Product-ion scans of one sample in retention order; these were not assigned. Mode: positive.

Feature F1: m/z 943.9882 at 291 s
101.0917:8 245.0766:9 699.7208:8 718.8877:8 927.9313:7 943.9905:100

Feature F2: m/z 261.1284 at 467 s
152.8311:12 159.0015:9 160.0498:9 184.7990:8 198.1402:7 215.0289:12 218.0014:9 226.9184:7 239.1648:9 241.1419:8 242.0111:8 250.8402:7 251.1303:8 259.1189:7 261.1302:100

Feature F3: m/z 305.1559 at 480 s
109.9632:6 130.0480:6 135.9628:6 156.8854:8 160.8842:7 169.1236:7 179.2034:10 184.9505:6 201.1237:6 203.0789:6 211.0836:6 221.9598:7 225.0095:9 242.0079:7 244.9116:7 249.7412:6 257.1394:6 262.0844:6 264.9080:7 270.1720:6 305.1553:100

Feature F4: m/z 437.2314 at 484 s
204.8640:6 283.1348:7 283.2755:7 284.0700:6 293.0562:7 294.9092:6 300.8967:6 321.1149:6 331.2006:5 340.9018:6 347.8602:6 353.3122:6 397.1958:7 398.8437:7 416.9797:8 420.0701:6 427.8440:6 437.2338:100

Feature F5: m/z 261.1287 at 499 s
72.0390:7 96.0825:7 107.0503:7 114.1429:7 119.0881:9 130.9961:6 135.9743:5 164.9564:6 176.9643:6 180.9260:6 183.9071:6 203.9306:6 211.0778:7 212.8657:5 261.1312:100

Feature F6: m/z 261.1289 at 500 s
93.0247:7 126.0348:7 143.9964:9 186.0564:8 186.8554:6 193.2316:6 216.2415:8 222.0249:6 231.9375:9 232.1073:8 261.1300:100

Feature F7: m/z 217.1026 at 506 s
160.0849:7 173.0885:9 174.9289:6 177.0147:5 183.1602:8 198.0784:6 200.1933:7 215.0838:7 217.1039:100

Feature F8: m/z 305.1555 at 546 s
73.9794:7 112.9870:7 115.0036:8 139.1420:8 142.1752:7 151.0034:8 154.0884:8 160.8590:6 186.9942:9 200.9883:7 213.0574:6 219.1724:7 224.8513:7 237.8645:8 239.0201:7 240.0335:8 247.9108:6 259.0803:9 262.8572:6 263.9112:12 268.9662:6 269.0641:6 269.9234:9 280.9621:6 281.8602:6 303.1414:7 303.1830:7 305.1569:100

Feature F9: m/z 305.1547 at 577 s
75.9611:6 123.0430:7 135.1170:6 152.0245:5 153.0796:7 163.0753:6 164.9999:6 170.1215:7 177.1604:8 179.0329:7 189.8821:5 193.0685:5 199.1162:6 234.2196:5 235.9988:5 237.7417:7 245.8985:6 246.9622:6 263.9128:6 265.9456:7 281.9103:5 282.9171:5 286.0188:6 288.2346:6 303.0514:5 305.1570:100

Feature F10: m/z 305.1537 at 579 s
87.8636:8 122.0560:9 151.0083:6 180.0757:7 185.9099:6 197.8908:7 198.0729:8 206.9516:8 220.1783:8 227.9027:8 238.0671:8 244.1708:7 257.9812:7 263.8833:6 269.1980:7 270.6989:8 278.8477:6 286.9317:6 289.1578:9 302.1858:6 303.2003:8 305.1563:100

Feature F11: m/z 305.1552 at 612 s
97.1054:5 115.0782:9 123.0340:6 163.1463:6 175.1473:6 181.1614:5 182.9876:7 196.0498:6 209.1302:6 212.8858:6 218.8981:7 227.8874:6 237.8795:8 243.8316:6 243.9217:6 254.0494:9 260.0355:8 264.8947:6 268.0983:6 268.9984:6 275.0119:6 277.1018:6 280.8683:5 281.9095:5 283.8937:6 287.0628:5 295.3635:8 305.1570:100

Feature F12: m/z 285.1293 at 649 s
121.1079:9 133.0842:7 157.1896:6 163.1465:6 167.0849:6 167.1450:8 168.9579:9 191.9666:7 197.9468:7 209.9833:6 213.0734:6 219.0221:9 222.8591:6 227.0742:9 228.9917:7 239.8916:6 240.1506:6 243.9158:7 245.0766:9 247.8732:8 265.0894:8 265.2644:8 267.2585:6 279.1102:6 281.1122:6 283.1564:7 283.2653:8 285.1299:100

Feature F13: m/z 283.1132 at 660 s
82.0546:5 103.0785:4 111.1183:4 115.0997:5 125.0981:4 133.0842:4 148.9560:5 167.8319:4 177.1154:5 185.9262:5 187.8799:4 190.0494:5 190.9477:5 191.9749:4 196.9149:4 202.8691:4 211.0583:20 212.1086:5 213.0778:4 213.1214:5 219.2255:4 238.0549:4 238.1102:6 239.1432:5 261.9008:4 266.8032:4 281.0993:28 283.1143:100

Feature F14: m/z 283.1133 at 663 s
99.8786:2 113.0546:2 121.0027:3 140.0001:3 147.0020:2 149.1256:2 153.1164:3 159.1947:3 170.9817:3 173.0753:2 174.8946:2 196.9287:2 200.2298:3 208.9031:3 211.0552:20 212.0679:4 224.9347:4 227.7524:2 231.7951:2 236.9382:2 240.9995:2 243.8846:3 247.8981:2 268.0268:2 281.0974:4 281.1321:2 281.1830:2 283.1144:100

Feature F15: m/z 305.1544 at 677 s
62.0637:4 71.0105:3 128.9744:3 164.9207:4 172.8608:3 184.8890:4 197.0406:4 204.0756:3 208.8859:3 221.9865:4 231.0231:3 241.7696:4 245.8891:4 252.7888:4 253.9197:3 256.9001:5 259.0515:3 266.9885:3 267.1967:5 267.8380:3 270.1916:4 274.1252:4 276.7511:4 281.9037:4 282.9205:4 282.9472:4 284.1470:4 305.1562:100

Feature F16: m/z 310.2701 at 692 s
67.9762:4 111.0010:5 136.9301:4 143.8773:3 150.1147:6 157.0975:4 175.9864:3 180.1107:4 198.1292:4 214.9328:3 220.2613:4 221.1484:3 243.9442:5 245.1674:3 247.2097:3 250.9823:3 254.9265:5 259.8758:4 261.2058:5 266.1408:3 271.1514:3 272.8748:4 286.9187:3 288.1100:3 299.0322:4 308.1760:3 308.2328:4 310.2740:100

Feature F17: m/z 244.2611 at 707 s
125.0047:7 132.9626:6 176.9857:7 183.0930:7 201.8443:8 202.0423:11 204.9644:5 226.2513:9 242.2811:7 244.2605:100

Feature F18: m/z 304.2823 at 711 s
109.1010:5 121.0753:6 172.0561:5 179.8784:5 184.0019:5 187.1307:6 193.8633:4 200.1177:5 206.9119:4 226.9187:6 228.1526:4 243.9225:5 245.8901:5 246.8688:5 249.2197:5 256.2671:17 257.2727:5 262.8586:5 263.9019:8 272.0174:5 278.9113:5 280.8676:5 285.2692:5 292.2769:5 298.1966:5 298.2275:5 302.2071:5 304.2835:100

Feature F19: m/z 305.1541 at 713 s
66.0278:4 118.0870:3 118.9689:3 171.9672:3 172.0951:3 172.9525:3 183.0877:3 206.1138:4 206.9118:3 208.9005:3 225.0008:3 240.0399:3 248.1336:3 250.2008:3 256.2642:13 257.1109:3 258.8884:3 262.1361:3 262.9520:3 263.8888:3 269.2244:3 280.8638:4 280.9924:3 282.2816:3 289.2190:3 293.9873:3 303.1071:3 305.1577:100

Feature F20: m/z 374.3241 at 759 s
70.9469:7 158.1168:7 161.0232:7 166.1345:7 217.8779:7 220.9913:7 222.7909:8 224.9350:6 234.1344:6 255.2317:100 256.2319:9 277.2050:7 289.0767:7 297.7838:9 298.0037:7 300.8622:7 305.1514:5 306.3032:8 310.8377:6 313.2249:5 314.1484:6 326.8431:8 331.3853:6 335.8203:7 374.3255:86

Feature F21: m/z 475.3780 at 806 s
155.0360:6 173.0570:6 190.1262:6 205.1517:6 205.9507:7 238.7431:8 244.8834:6 245.0672:6 249.1831:100 250.1841:23 251.1837:12 321.3323:6 324.7628:6 337.8546:8 340.7252:8 384.8576:8 388.2463:6 409.1845:6 433.1087:6 436.1502:6 457.2997:6 457.7680:6 461.4254:5

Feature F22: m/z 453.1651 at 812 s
208.1303:9 233.9944:8 237.1839:10 268.9860:10 269.0454:10 280.7655:9 299.0183:10 304.1162:12 304.1579:8 308.9633:8 309.1453:9 311.2560:28 311.2942:9 313.2673:8 317.1649:12 339.7894:10 346.8440:8 351.8847:10 355.8008:8 359.7990:9 368.0112:10 374.7463:9 382.9901:12 391.8355:9 428.1366:8 441.3368:11 450.3046:9 453.1691:100

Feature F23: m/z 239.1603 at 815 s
47.0052:11 60.0035:6 126.9100:9 128.0583:7 133.0859:5 164.7980:7 167.9505:7 179.1048:8 181.0170:6 197.1579:8 200.0610:7 205.0349:6 206.0907:8 213.9939:7 219.1193:7 226.1454:7 232.2954:8 237.1344:7 239.1614:100

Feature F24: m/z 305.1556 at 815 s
82.1122:3 96.0786:5 142.0755:3 148.8515:5 149.0215:3 150.0573:5 172.8676:3 190.2003:3 215.0287:3 224.9408:3 227.8859:4 228.8803:5 239.1594:10 245.0891:4 261.0285:4 265.9066:4 266.1956:4 279.9022:3 280.8753:4 285.1376:3 285.2855:3 303.1275:4 303.1830:4 305.1574:100

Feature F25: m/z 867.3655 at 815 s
335.3170:3 437.1976:3 453.1659:100 454.1681:23 455.1694:13 456.1671:5

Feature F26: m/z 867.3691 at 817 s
78.9387:3 250.2889:4 299.0078:5 332.2990:4 333.1086:4 348.9822:4 354.9190:4 376.9456:3 407.8051:3 420.9069:3 437.1994:8 438.1968:5 448.8275:3 449.6585:4 453.1663:100 454.1685:26 455.1702:22 455.7650:4 478.0274:3 568.9672:3 606.4772:4 621.4542:3 636.9152:5 662.2313:4 681.3538:4 759.7040:4 788.5649:3 821.5253:3

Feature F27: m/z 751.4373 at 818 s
158.9692:3 174.9080:6 224.8365:4 237.0580:4 271.9120:4 281.3293:4 292.1201:5 335.2297:4 337.0652:4 337.0981:5 337.2351:100 338.2348:21 339.2413:10 415.2502:5 425.5131:4 427.7865:4 436.2961:4 437.1902:43 438.1970:15 459.9299:4 527.1657:5 579.8715:4 697.7485:4 711.9487:8 736.4873:4 738.5412:5 748.5263:6 749.5262:10

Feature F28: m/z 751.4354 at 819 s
87.1152:6 147.0430:5 229.8477:5 240.8975:5 264.9370:5 293.0627:5 293.0900:6 311.9893:5 320.7473:5 332.0665:5 337.2347:100 337.9545:4 338.2386:30 338.2937:5 339.2518:11 348.8442:5 437.1927:33 437.3271:5 438.1959:7 484.1909:5 485.2820:5 497.2499:5 706.7243:5 722.5260:5 748.5237:4 749.3267:6 749.5178:8

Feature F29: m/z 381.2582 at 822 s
105.0643:6 117.0747:7 155.1130:7 159.8207:6 171.0575:12 172.0558:5 173.0743:6 174.0955:7 176.9724:7 184.8774:6 195.1010:7 231.7559:6 239.0232:6 250.0307:7 254.9865:7 266.0561:6 266.2866:6 270.2899:7 322.8005:8 327.2066:7 342.8338:5 343.1840:6 350.2586:9 364.2218:7 379.1552:5 381.2587:100

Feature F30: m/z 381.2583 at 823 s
151.0303:3 152.0447:4 160.0296:4 163.0906:4 170.1164:4 171.0636:22 173.0759:3 254.8912:3 264.8271:4 285.8372:4 296.1067:5 296.6824:4 305.9166:5 309.0052:4 339.0852:4 341.1296:6 379.1164:5 379.2404:8 381.2604:100

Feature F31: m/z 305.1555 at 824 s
93.8675:2 110.0613:3 149.0216:2 150.0559:3 151.0684:3 159.8131:2 172.8320:2 184.8554:2 191.0715:2 194.0847:2 215.1250:2 217.1909:2 231.2471:2 232.0862:2 239.0249:2 257.9986:2 258.2960:2 260.9256:2 262.8485:2 264.8853:2 269.1816:2 272.9467:2 275.2896:2 282.0808:2 295.8806:2 298.1170:2 303.1342:31 305.1579:100

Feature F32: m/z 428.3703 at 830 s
102.0887:3 110.1030:2 115.1060:3 120.0958:3 173.0884:3 210.1246:3 224.9168:2 233.0543:3 234.9846:3 236.7942:3 242.8382:3 244.2173:3 251.9728:3 285.2618:3 291.0594:3 307.1046:3 309.2802:40 310.2816:14 364.0885:3 376.2692:3 381.7635:3 383.3051:3 386.1392:3 394.9812:3 396.8623:3 417.3207:3 425.2991:2 428.3724:100

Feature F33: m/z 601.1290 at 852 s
111.9737:9 113.8602:10 219.1752:12 241.0536:9 269.0445:100 270.0469:16 271.0515:7 283.9356:7 315.3487:7 322.1747:8 416.8696:8 427.0125:7 462.7723:7 463.2819:7 499.7207:12 548.1504:5 553.1630:8 601.1230:11

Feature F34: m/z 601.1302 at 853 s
149.0579:8 155.0186:6 173.0701:10 176.0097:8 189.0628:10 222.0041:8 231.9708:11 241.0516:12 269.0435:100 270.0442:20 317.0616:6 327.7429:8 356.0593:6 401.9336:8 419.0784:6 420.0656:7 455.1696:8 456.5125:9 495.0465:6 498.2889:9 516.2231:7 517.1822:7 517.3723:7 523.4791:7 558.2689:9 581.1229:7 598.8883:8 601.1362:16

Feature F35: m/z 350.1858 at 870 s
134.0641:30 147.9860:22 164.8773:27 177.0836:25 179.8755:26 193.0741:26 194.0543:28 205.9223:28 231.0958:27 252.2259:24 253.2289:36 262.2617:30 266.9138:25 283.8755:25 295.7815:33 315.9253:30 329.3342:26 348.1609:36 350.1879:100

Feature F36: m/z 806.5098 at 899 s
107.9707:4 127.0422:6 181.9527:5 539.4784:4 594.1246:5 598.6984:5 621.5080:4 626.0812:5 727.1396:5 742.3585:5 802.7731:4 804.4996:6 804.5438:9 806.5167:100

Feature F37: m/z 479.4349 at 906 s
193.0879:7 207.0605:6 254.1735:5 254.2592:6 286.9012:7 304.1369:6 308.0368:6 321.3252:12 340.2993:5 357.8985:5 365.2861:6 372.1806:6 420.3312:5 421.3549:15 423.3741:11 424.3929:5 438.8730:5 445.2756:6 447.0749:6 447.9170:6 448.8526:5 461.4279:19 461.7114:6 462.4357:11 463.3037:7 463.4290:8 471.0470:7 479.4374:100

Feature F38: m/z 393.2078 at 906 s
127.0715:8 145.8534:9 149.0265:8 167.0412:8 175.0317:8 217.8926:9 234.0882:8 247.7354:10 250.1219:9 252.0994:11 253.1528:8 255.9377:10 268.1215:9 268.1806:8 278.1035:8 295.1064:23 305.0817:10 323.0998:16 323.3979:9 324.8670:10 347.7414:10 354.2968:9 371.2251:8 374.2800:9 377.9198:8 391.2147:11 391.2831:8 393.2098:100

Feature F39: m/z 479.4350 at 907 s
123.9366:7 125.1226:8 225.1529:8 226.1395:14 268.2258:8 275.1180:8 288.9955:8 291.1955:7 302.9094:11 317.2923:7 319.3014:8 321.3234:30 322.3283:14 377.8851:7 385.2914:8 398.1722:10 421.3626:24 422.3641:9 428.1529:7 441.0732:8 442.9311:7 449.4769:11 460.9249:7 461.4236:50 462.4385:9 470.5288:7 476.2872:10 479.4387:100

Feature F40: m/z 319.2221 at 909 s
119.0838:10 134.8257:10 151.1110:10 154.8701:9 163.0448:7 180.1478:8 190.0220:7 203.9306:7 204.9894:7 213.9764:8 229.0309:8 237.0977:8 252.8774:7 253.0483:8 258.2865:6 258.8914:11 277.8847:7 279.2200:8 284.0967:7 288.2515:8 300.2997:10 301.2166:17 301.2697:7 308.9876:8 317.1575:7 317.1965:7 317.2249:8 319.2242:100

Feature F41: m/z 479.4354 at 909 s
103.0523:9 176.0838:11 215.1835:9 220.9321:8 225.1398:8 263.1939:10 295.1279:8 309.9890:10 321.3231:39 322.3207:7 339.3071:10 341.2068:7 349.3279:10 359.2364:9 364.2141:9 383.1339:8 422.3714:12 423.3602:9 425.9728:8 441.3009:7 450.1860:8 460.4335:9 461.4256:35 462.4264:9 467.9763:10 477.1877:14 477.2660:8 479.4348:100

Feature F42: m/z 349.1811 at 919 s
128.9925:3 147.1519:4 149.0241:3 151.0448:3 165.9652:5 194.1653:3 202.1639:3 206.2423:4 217.7928:3 231.2200:3 233.9457:4 235.9164:3 240.8515:3 255.0693:3 275.0125:4 275.8963:3 276.9467:3 280.0123:3 287.9713:4 291.1905:4 291.7732:3 301.0729:3 323.2155:3 329.2187:4 347.1585:4 347.1925:6 347.2453:4 349.1833:100

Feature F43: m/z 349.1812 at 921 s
90.9744:4 141.0641:4 152.1451:5 187.2390:4 249.2064:4 280.1417:4 283.8817:4 286.0656:3 289.1608:3 311.1847:5 317.2457:4 321.8567:5 330.2300:3 331.1421:4 337.0062:4 344.2720:4 347.1733:4 349.1821:100

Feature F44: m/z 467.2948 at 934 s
122.0557:4 139.0056:4 147.9953:5 186.1158:5 201.9116:4 218.1566:4 233.8812:4 289.2690:5 305.2723:5 312.0805:4 333.8566:3 348.3459:4 359.0132:4 387.1289:4 407.4827:3 421.3307:4 447.4145:3 459.1481:4 465.2917:4 465.4023:4 467.2975:100

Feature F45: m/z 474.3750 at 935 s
131.0688:9 152.0321:7 165.0559:6 221.0056:6 225.1465:6 234.8684:6 235.9984:7 236.1490:43 236.8461:6 237.1467:17 237.1770:7 253.1999:9 337.1522:6 338.2128:6 351.1525:6 387.1759:11 415.2955:9 456.3600:9 457.3655:19 471.3269:6 474.3781:100

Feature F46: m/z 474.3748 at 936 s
123.9187:11 144.1000:10 149.1356:8 161.0204:8 172.8606:7 182.7885:7 236.1475:66 237.1547:12 248.3150:7 251.0479:10 257.0306:8 277.1649:7 281.2087:9 313.2751:7 314.2750:8 337.1466:7 341.6661:9 385.0643:7 415.3185:8 421.0614:9 421.0900:13 427.0123:8 431.4780:7 436.1790:8 439.3609:7 459.4129:7 472.2653:7 474.3769:100

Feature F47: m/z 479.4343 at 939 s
125.1057:4 141.9593:4 153.0501:4 160.1278:5 161.0333:5 177.1366:4 237.1162:5 270.9938:5 321.3217:21 322.3215:7 354.4129:5 366.2301:5 381.3169:4 394.2383:4 399.8897:5 408.7863:4 421.3599:15 422.3590:7 428.0005:4 446.0294:4 461.2326:4 461.4307:30 462.4315:8 463.4358:5 476.3834:6 477.3153:8 477.4234:8 479.4395:100

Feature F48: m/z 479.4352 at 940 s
125.1071:7 127.9772:4 128.0290:5 129.9844:4 166.9897:4 225.1414:4 238.1499:4 267.1380:4 320.9969:4 321.3246:14 322.3268:6 352.8744:4 356.2322:4 391.8902:4 410.0102:4 410.2722:4 419.3521:5 421.3659:8 423.3605:10 436.0961:5 440.7385:5 460.9331:4 461.4283:25 462.4341:14 474.1793:4 476.3183:4 477.3247:6 479.4396:100

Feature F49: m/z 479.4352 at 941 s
125.1096:4 166.1086:3 203.0446:3 225.1409:6 225.1676:4 226.1339:3 292.9741:3 320.0205:3 321.3289:9 322.3335:5 351.9214:4 352.2800:3 388.9445:4 397.8144:3 408.9709:4 421.3587:8 422.3566:5 423.3811:4 435.2194:4 448.2072:3 459.4300:3 461.4288:15 462.4290:11 462.7806:3 463.4312:4 469.0184:3 477.4285:5 479.4385:100

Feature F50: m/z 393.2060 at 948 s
99.0806:7 138.9799:8 176.1497:6 177.1236:7 196.1139:8 215.1414:10 251.1898:8 268.1936:9 301.0759:10 328.0744:8 333.2025:7 333.2498:7 337.1962:7 350.0943:6 355.2485:6 373.2329:8 373.3560:6 376.3153:9 383.8662:7 387.7756:8 390.2986:7 393.2082:100

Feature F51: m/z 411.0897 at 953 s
166.9666:6 179.1022:7 196.1226:7 213.0313:6 250.1691:10 266.8228:7 271.2396:8 278.1668:9 281.1624:7 313.2019:6 324.8491:8 325.0787:9 337.6939:6 338.1878:7 339.2171:7 344.6603:8 360.2519:6 366.0511:8 371.1773:15 390.1902:7 407.6884:7 409.3040:7 409.3860:7 411.0933:100

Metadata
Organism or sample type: Peltigera hymenina (lichen)
Acquired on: maXis
Study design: Surface scrapes from 110 spots of a single Peltigera lichen piece were extracted and analysed by LC-MS/MS to map small molecules and assign them to the microbial producers. The runs are spatial samples of one specimen, with no treatment groups.
Run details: extract: 50:50 acetonitrile/water; method: UHPLC C18, Maxis Q-TOF, positive ESI; material: lichen surface scrape
Study: Peltigera sp Lichen Average Surface Scrape
MassIVE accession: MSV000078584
